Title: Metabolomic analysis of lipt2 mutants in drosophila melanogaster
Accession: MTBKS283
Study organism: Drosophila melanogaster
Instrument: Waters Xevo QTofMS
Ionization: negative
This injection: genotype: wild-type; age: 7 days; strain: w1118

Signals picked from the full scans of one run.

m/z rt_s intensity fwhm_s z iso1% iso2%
202.028 6 2.0e0 5 - - -
244.968 7 6.1e0 13 - - -
116.967 7 3.0e0 5 - - -
89.025 9 4.1e0 6 - - -
60.014 10 7.3e0 6 - - -
128.956 10 5.1e0 6 - - -
203.987 12 3.0e0 3 - - -
118.918 17 1.5e1 5 - - -
60.020 17 7.1e0 6 - - -
112.984 21 1.2e1 4 - - -
128.002 21 8.1e0 5 - - -
561.001 21 1.4e1 4 - - -
145.097 22 1.4e1 4 - - -
297.066 24 1.5e1 3 - - -
537.220 26 1.2e1 4 - - -
743.246 27 1.0e1 5 - - -
725.243 28 1.3e1 8 - - -
129.016 29 1.4e1 5 - - -
388.116 29 1.2e1 9 - - -
316.033 29 1.2e1 3 - - -
515.135 29 7.1e0 6 - - -
832.282 29 7.1e0 6 - - -
216.038 29 3.3e0 6 - - -
644.193 30 7.8e0 5 - - -
111.010 31 1.3e1 8 - - -
425.153 31 1.3e1 6 - - -
152.085 33 6.1e0 6 - - -
222.010 34 1.1e1 5 - - -
208.000 34 5.8e0 5 - - -
549.186 34 3.0e0 6 - - -
126.000 35 4.9e0 4 - - -
201.023 35 1.1e1 9 - - -
201.028 36 1.3e1 8 - - -
61.016 36 3.0e0 2 - - -
122.979 37 2.0e0 6 - - -
244.968 38 5.1e0 3 - - -
118.918 40 6.4e0 8 - - -
116.973 40 2.0e0 6 - - -
401.137 43 1.0e1 4 - - -
142.017 43 8.1e0 6 - - -
179.055 45 1.3e1 8 - - -
298.999 45 5.1e0 6 - - -
201.026 45 1.1e1 6 - - -
89.021 46 7.0e0 6 - - -
101.022 47 5.1e0 6 - - -
212.094 49 6.3e0 5 - - -
137.101 49 5.1e0 8 - - -
422.104 51 9.1e0 4 - - -
376.100 52 8.1e0 5 - - -
117.021 52 4.1e0 7 - - -
114.021 52 1.1e1 4 - - -
228.050 52 9.5e0 7 - - -
101.024 54 8.1e0 7 - - -
114.017 55 1.0e1 4 - - -
214.036 55 7.5e0 6 - - -
98.022 55 7.0e0 5 - - -
71.016 55 4.1e0 3 - - -
91.009 56 4.1e0 12 - - -
289.120 56 3.0e0 6 - - -
265.074 56 2.0e0 4 - - -
183.995 57 4.1e0 6 - - -
240.970 58 1.0e1 6 - - -
218.003 58 6.1e0 4 - - -
112.983 59 8.1e0 5 - - -
89.022 61 1.2e1 6 - - -
353.045 61 8.1e0 5 - - -
197.654 61 1.6e1 4 - - -
101.022 61 1.5e1 3 - - -
277.050 61 1.5e1 4 - - -
178.971 62 1.5e1 6 - - -
89.027 62 1.2e1 10 - - -
198.825 62 6.4e0 7 - - -
113.023 62 6.1e0 5 - - -
105.015 63 1.1e1 4 - - -
364.089 63 3.0e0 6 - - -
74.941 64 1.4e1 5 - - -
139.029 64 1.2e1 3 - - -
387.077 65 1.5e1 5 - - -
170.904 65 8.1e0 8 - - -
108.902 66 6.1e0 10 - - -
117.020 66 3.0e0 3 - - -
268.980 68 6.1e0 8 - - -
116.971 68 1.0e1 6 - - -
231.004 68 7.1e0 6 - - -
142.023 68 3.9e0 6 - - -
89.023 69 1.5e1 4 - - -
253.007 69 1.2e1 6 - - -
83.012 69 9.1e0 3 - - -
71.013 69 8.1e0 9 - - -
451.055 70 1.5e1 6 - - -
124.008 70 5.1e0 8 - - -
197.714 70 4.7e0 4 - - -
332.957 71 8.1e0 4 - - -
218.921 71 3.0e0 6 - - -
74.943 72 9.1e0 3 - - -
85.027 72 8.1e0 11 - - -
116.974 72 8.0e0 6 - - -
114.999 73 5.1e0 6 - - -
170.834 73 5.1e0 8 - - -
92.930 73 9.1e0 5 - - -
